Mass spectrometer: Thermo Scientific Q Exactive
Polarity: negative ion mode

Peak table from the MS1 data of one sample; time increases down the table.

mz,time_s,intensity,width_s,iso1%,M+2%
151.874,84,1.9e5,6,-,-
199.715,84,1.7e5,7,-,-
278.995,84,1.3e5,6,-,-
127.874,84,1.1e5,15,-,-
127.015,84,8.9e4,13,-,-
429.166,84,8.9e4,6,-,-
182.009,84,7.9e4,9,-,-
210.842,84,7.0e4,7,-,-
96.939,84,6.7e4,13,-,-
626.271,84,6.1e4,10,-,-
351.034,84,5.9e4,3,-,-
194.989,84,4.8e4,3,-,-
121.039,84,4.5e4,15,-,-
156.866,84,2.7e5,7,-,-
171.831,84,2.4e5,12,-,-
199.714,84,1.5e5,9,-,-
173.842,84,1.2e5,5,-,-
514.284,84,1.1e5,11,-,-
654.302,84,1.1e5,10,-,-
817.579,84,9.8e4,19,-,-
275.036,84,8.3e4,4,-,-
129.870,84,6.7e4,7,-,-
118.904,84,6.3e4,7,-,-
170.848,84,5.7e4,3,-,-
105.961,84,5.7e4,44,-,-
138.860,85,2.2e5,12,-,-
199.895,85,1.6e5,6,-,-
866.591,85,8.2e4,17,-,-
193.108,85,6.9e4,31,-,-
842.581,85,6.8e4,11,-,-
217.071,85,5.1e4,2,-,-
208.845,85,4.4e4,6,-,-
137.892,86,3.3e5,6,-,-
173.829,86,1.8e5,17,-,-
314.975,86,1.2e5,14,-,-
83.001,86,7.8e4,6,-,-
178.859,86,5.1e4,11,-,-
116.907,86,4.2e4,7,-,-
139.023,86,9.9e4,18,-,-
121.944,86,6.3e4,16,-,-
182.930,86,5.7e4,9,-,-
261.098,86,5.3e4,6,-,-
369.068,86,5.0e4,3,-,-
162.772,86,4.9e4,26,-,-
170.829,86,4.8e4,14,-,-
123.009,86,4.5e4,10,-,-
102.056,86,4.3e4,20,-,-
158.847,87,3.3e5,30,-,-
195.898,87,2.9e5,6,-,-
333.091,87,1.6e5,12,-,-
219.855,87,1.5e5,9,-,-
192.049,87,1.3e5,10,-,-
138.890,87,8.7e4,7,-,-
180.860,87,8.6e4,8,-,-
214.988,87,8.5e4,16,-,-
869.610,87,8.4e4,12,-,-
162.906,87,6.2e4,9,-,-
157.864,87,5.7e4,3,-,-
177.092,87,5.4e4,17,-,-
158.090,87,4.0e4,13,-,-
276.978,87,3.7e4,11,-,-
168.832,87,3.3e5,14,-,-
152.884,87,1.1e5,19,-,-
155.911,87,8.6e4,19,-,-
132.946,87,6.6e4,19,-,-
191.056,87,5.0e4,7,-,-
161.045,88,1.2e5,20,-,-
150.887,88,1.2e5,17,-,-
248.973,88,1.1e5,15,-,-
157.908,88,7.1e4,17,-,-
270.798,88,5.6e4,5,-,-
867.594,88,4.3e4,5,-,-
128.999,88,2.9e5,17,-,-
176.981,88,9.1e4,17,-,-
210.931,88,8.9e4,17,-,-
143.023,88,3.7e4,6,-,-
130.996,89,1.8e5,18,-,-
816.531,89,1.2e5,16,51,-
194.956,89,1.1e5,17,-,-
178.978,89,4.1e4,14,-,-
254.938,89,4.0e4,9,-,-
186.085,89,3.6e4,5,-,-
844.607,89,3.5e4,6,-,-
144.870,90,1.3e5,19,-,-
168.914,90,1.1e5,17,-,-
130.957,90,1.0e5,12,-,-
227.023,90,9.0e4,12,-,-
792.531,90,7.7e4,13,-,-
170.911,90,6.6e4,19,-,-
163.840,90,1.5e5,24,-,-
252.941,90,9.3e4,15,-,-
159.030,90,4.5e4,17,-,-
198.954,91,1.3e5,18,-,-
140.994,91,1.3e5,11,-,-
128.892,91,9.3e4,19,-,-
197.958,91,4.2e4,14,-,-
94.991,91,4.0e4,4,-,-
167.038,91,3.1e4,2,-,-
459.327,91,3.1e4,3,-,-
102.028,91,2.9e4,20,-,-
131.035,92,1.5e5,27,-,-
88.040,92,3.9e4,23,-,-
818.527,92,3.7e4,19,-,-
141.994,93,2.8e4,6,-,-
88.015,93,4.1e4,22,-,-
123.858,93,2.8e4,4,-,-
142.991,94,5.9e4,8,-,-
164.042,94,4.1e4,9,-,-
126.905,94,2.1e5,6,-,-
100.934,94,3.5e4,7,-,-
885.548,94,3.1e4,5,-,-
250.019,95,5.4e4,16,-,-
153.981,95,5.0e4,13,-,-
82.954,95,3.6e4,15,-,-
265.075,95,2.8e4,8,-,-
146.867,95,1.2e5,24,-,-
275.046,95,6.4e4,12,-,-
148.864,95,4.2e4,15,-,-
134.945,95,3.4e4,13,-,-
389.536,95,2.9e4,5,-,-
140.964,96,2.7e5,3,-,-
169.017,96,7.1e4,22,-,-
110.899,96,4.4e4,27,-,-
130.889,97,8.1e4,18,-,-
94.991,97,3.3e4,18,-,-
135.047,97,3.2e4,13,-,-
407.170,97,3.1e4,7,-,-
153.871,97,2.9e4,6,-,-
125.043,97,2.9e4,4,-,-
197.720,98,4.8e4,5,-,-
195.725,98,3.6e4,5,-,-
123.045,98,3.4e4,18,-,-
154.881,98,3.2e4,8,-,-
129.870,98,3.2e4,4,-,-
158.871,100,4.2e4,17,-,-
144.012,100,3.0e4,15,-,-
160.868,100,2.9e4,7,-,-
141.071,102,1.4e5,4,-,-
218.993,102,2.9e4,10,-,-
113.025,102,1.1e5,38,-,-
160.778,102,4.3e4,13,-,-
162.773,102,3.9e4,11,-,-
148.028,103,3.3e4,12,-,-
82.030,104,8.9e4,51,-,-
93.021,104,3.2e4,21,-,-
129.006,105,7.6e4,26,-,-
197.720,106,8.0e4,4,-,-
297.869,107,3.0e4,11,-,-
197.897,108,7.8e4,10,-,-
179.842,108,6.6e4,21,-,-
221.842,109,8.6e4,9,-,-
269.838,109,4.0e4,9,-,-
253.827,109,3.8e4,10,-,-
223.849,109,6.2e4,10,-,-
271.835,110,4.2e4,9,-,-
258.819,110,4.0e4,9,-,-
208.991,110,3.2e4,15,-,-
261.892,110,2.9e4,10,-,-
259.816,111,2.9e5,9,-,-
221.852,111,1.5e5,17,-,-
219.845,111,1.2e5,9,-,-
177.845,111,7.9e4,19,-,-
87.973,111,7.4e4,13,-,-
157.908,111,6.3e4,6,-,-
195.724,111,6.0e4,6,-,-
301.826,111,5.0e4,8,-,-
256.822,111,5.0e4,9,-,-
299.866,111,4.7e4,10,-,-
261.813,111,3.9e4,7,-,-
299.829,111,3.7e4,13,-,-
183.992,111,3.6e4,21,-,-
85.974,111,3.2e4,6,-,-
193.979,111,1.0e5,10,-,-
89.970,111,5.0e4,11,-,-
263.852,111,3.0e4,10,-,-
197.973,112,6.1e4,10,-,-
158.072,112,5.4e4,17,-,-
164.984,112,4.4e4,12,-,-
105.046,112,3.1e4,14,-,-
132.992,112,3.0e4,21,-,-
403.264,112,2.9e4,9,-,-
207.994,112,2.8e4,14,-,-
106.041,112,9.7e4,18,-,-
118.005,112,3.6e4,21,-,-
95.050,112,2.9e4,13,-,-
140.976,113,1.8e5,10,-,-
142.973,113,1.7e5,11,-,-
195.976,113,1.3e5,11,-,-
459.327,113,1.0e5,13,36,-
206.942,113,4.8e4,22,-,-
519.348,113,4.3e4,10,-,-
217.035,113,4.0e4,4,-,-
116.004,113,3.8e4,17,-,-
137.061,113,3.3e4,10,-,-
307.078,113,3.2e4,10,-,-
289.087,113,3.0e4,9,-,-
186.104,114,3.2e5,17,-,-
146.966,114,7.7e4,6,-,-
218.031,114,7.6e4,8,-,-
181.135,114,6.0e4,16,-,-
